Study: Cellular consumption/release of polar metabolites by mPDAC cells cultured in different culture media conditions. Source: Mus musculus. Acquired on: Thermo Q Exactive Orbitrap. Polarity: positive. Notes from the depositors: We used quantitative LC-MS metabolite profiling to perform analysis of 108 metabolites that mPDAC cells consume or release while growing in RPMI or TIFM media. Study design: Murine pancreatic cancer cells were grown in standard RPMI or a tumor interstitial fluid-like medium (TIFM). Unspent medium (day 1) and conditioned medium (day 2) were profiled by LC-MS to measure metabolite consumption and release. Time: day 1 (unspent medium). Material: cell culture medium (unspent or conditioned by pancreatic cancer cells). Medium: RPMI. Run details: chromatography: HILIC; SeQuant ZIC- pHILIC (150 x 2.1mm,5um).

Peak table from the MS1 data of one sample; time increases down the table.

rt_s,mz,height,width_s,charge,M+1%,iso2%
392,242.158,1.4e5,25,-,-,-
392,246.243,1.3e5,20,-,-,-
392,120.085,1.2e5,11,-,-,-
393,132.070,3.2e5,6,-,-,-
393,184.064,3.2e5,12,-,-,-
393,668.350,2.3e5,10,-,-,-
393,130.087,2.3e5,19,-,-,-
393,514.313,2.3e5,8,-,-,-
393,159.637,2.1e5,19,-,-,-
393,206.122,2.1e5,15,-,-,-
393,109.809,1.7e5,21,-,-,-
393,340.730,1.6e5,18,-,-,-
393,335.129,1.6e5,6,-,-,-
393,78.099,1.3e5,11,-,-,-
393,98.850,1.2e5,12,-,-,-
393,85.229,1.2e5,12,-,-,-
393,541.357,1.2e5,8,-,-,-
393,85.227,1.1e5,10,-,-,-
393,74.852,1.0e5,23,-,-,-
395,159.578,4.6e5,14,-,-,-
395,176.066,4.3e5,17,-,-,-
395,553.988,3.3e5,6,-,-,-
395,210.080,3.3e5,35,-,-,-
395,159.520,2.4e5,14,-,-,-
395,263.197,2.1e5,10,-,-,-
395,586.850,2.0e5,10,-,-,-
395,424.007,1.9e5,13,-,-,-
395,250.890,1.8e5,21,-,-,-
395,384.585,1.6e5,25,-,-,-
395,116.004,1.3e5,13,-,-,-
395,74.252,1.1e5,7,-,-,-
396,79.029,3.9e5,8,-,-,-
396,272.135,2.9e5,14,-,-,-
396,425.302,2.6e5,17,-,-,-
396,523.457,2.4e5,15,-,-,-
396,662.516,2.4e5,13,-,-,-
396,294.446,2.2e5,10,-,-,-
396,150.113,2.1e5,33,-,-,-
396,444.271,2.0e5,11,-,-,-
396,85.221,1.9e5,11,-,-,-
